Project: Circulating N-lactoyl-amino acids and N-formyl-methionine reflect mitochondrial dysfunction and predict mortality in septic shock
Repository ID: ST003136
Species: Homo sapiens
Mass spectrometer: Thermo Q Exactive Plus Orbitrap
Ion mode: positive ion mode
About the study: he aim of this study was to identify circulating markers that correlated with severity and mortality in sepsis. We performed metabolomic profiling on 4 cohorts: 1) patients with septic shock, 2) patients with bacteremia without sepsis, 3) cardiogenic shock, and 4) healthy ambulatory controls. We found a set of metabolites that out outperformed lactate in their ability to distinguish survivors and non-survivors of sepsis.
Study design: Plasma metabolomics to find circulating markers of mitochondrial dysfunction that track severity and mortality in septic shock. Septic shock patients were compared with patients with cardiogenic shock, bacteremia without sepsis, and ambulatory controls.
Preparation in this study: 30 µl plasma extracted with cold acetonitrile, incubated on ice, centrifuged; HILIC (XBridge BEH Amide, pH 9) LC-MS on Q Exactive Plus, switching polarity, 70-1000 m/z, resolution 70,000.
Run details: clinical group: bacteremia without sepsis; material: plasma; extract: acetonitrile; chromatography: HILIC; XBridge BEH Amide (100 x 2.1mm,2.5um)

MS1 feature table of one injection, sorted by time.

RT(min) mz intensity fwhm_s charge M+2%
3.08 200.997 7.9e4 22 - -
3.08 144.982 7.6e4 89 - -
3.08 386.124 5.8e4 23 - -
3.08 562.342 4.8e4 16 2 -
3.08 110.071 4.5e4 34 - -
3.08 124.037 4.5e4 8 - -
3.11 175.002 1.2e6 5 1 7
3.11 295.066 4.7e5 5 - -
3.11 308.183 2.3e5 10 1 -
3.11 174.103 2.1e5 7 - -
3.11 181.010 1.7e5 6 - -
3.11 181.061 1.5e5 10 - -
3.11 441.124 1.5e5 6 - -
3.11 200.054 1.4e5 5 - -
3.11 160.025 8.6e4 5 - -
3.11 305.197 8.2e4 6 - -
3.13 182.104 1.1e5 5 - -
3.13 468.099 1.0e5 5 - -
3.13 188.176 9.9e4 59 - -
3.13 281.988 6.9e4 20 - -
3.15 226.069 2.7e5 5 - -
3.15 138.043 2.5e5 7 - -
3.15 322.151 1.6e5 4 - -
3.15 272.086 1.6e5 4 - -
3.15 273.084 1.2e5 5 - -
3.15 481.067 8.2e4 6 - -
3.17 257.113 1.1e6 7 1 -
3.17 254.175 6.2e5 6 1 -
3.17 80.948 6.0e5 15 - -
3.17 396.162 5.9e5 6 - -
3.17 325.017 4.9e5 6 - -
3.17 360.274 3.8e5 14 1 -
3.17 267.059 3.2e5 5 - -
3.17 308.070 2.5e5 6 - -
3.17 82.945 2.3e5 14 - -
3.17 530.103 2.2e5 12 - -
3.17 96.922 2.1e5 9 - -
3.17 85.028 1.8e5 7 - -
3.17 256.300 1.6e5 117 - -
3.17 382.976 1.6e5 5 - -
3.17 327.015 1.4e5 4 - -
3.17 188.071 1.4e5 10 - -
3.17 340.991 1.1e5 5 - -
3.17 337.142 9.8e4 21 - -
3.17 289.041 9.5e4 7 - -
3.17 404.958 9.5e4 5 - -
3.17 346.999 8.1e4 4 - -
3.17 373.274 6.9e4 7 - -
3.17 126.066 6.5e4 10 - -
3.17 469.154 6.1e4 10 - -
3.17 582.245 6.0e4 20 - -
3.17 259.165 5.8e4 17 - -
3.17 168.066 5.8e4 5 - -
3.17 244.166 5.5e4 6 - -
3.19 299.171 1.0e6 6 1 -
3.19 245.077 8.6e5 6 - -
3.19 158.118 7.1e5 5 - -
3.19 274.201 6.8e5 11 1 -
3.19 114.038 2.5e5 14 - -
3.19 193.163 2.2e5 5 - -
3.19 402.285 1.2e5 12 - -
3.19 606.370 9.6e4 20 - -
3.19 628.884 7.2e4 6 - -
3.19 584.357 6.6e4 15 - -
3.21 152.022 6.4e5 9 - -
3.21 268.104 5.8e5 10 - -
3.21 426.144 2.2e5 10 - -
3.21 672.408 1.1e5 15 2 -
3.21 372.274 8.5e4 6 - -
3.21 252.123 6.6e4 5 - -
3.22 114.051 1.1e6 9 - -
3.22 172.119 1.1e6 12 - -
3.22 650.395 1.1e5 10 2 -
3.24 227.137 1.0e6 9 - -
3.24 114.082 7.2e5 8 - -
3.24 227.143 2.6e5 8 - -
3.24 307.065 2.1e5 6 - -
3.24 113.404 2.1e5 9 - -
3.24 71.165 6.8e4 11 - -
3.26 100.076 8.8e5 13 - -
3.26 371.166 5.0e5 9 - -
3.26 112.050 4.6e5 13 - -
3.26 258.108 2.2e5 12 - -
3.26 628.382 1.9e5 12 - -
3.26 92.037 1.0e5 21 - -
3.28 339.141 8.1e5 12 1 -
3.28 226.082 4.5e5 9 - -
3.28 86.071 4.4e5 12 - -
3.28 155.093 1.7e5 12 - -
3.28 342.227 1.6e5 15 - -
3.28 269.107 1.0e5 8 - -
3.28 230.140 8.8e4 15 - -
3.30 330.227 8.8e5 13 1 -
3.30 302.196 5.9e5 10 1 -
3.30 99.043 3.5e5 8 - -
3.30 279.131 2.9e5 7 - -
3.30 71.048 1.4e5 10 - -
3.30 86.070 1.1e5 14 - -
3.32 115.073 9.8e5 11 - -
3.32 302.139 6.2e5 8 - -
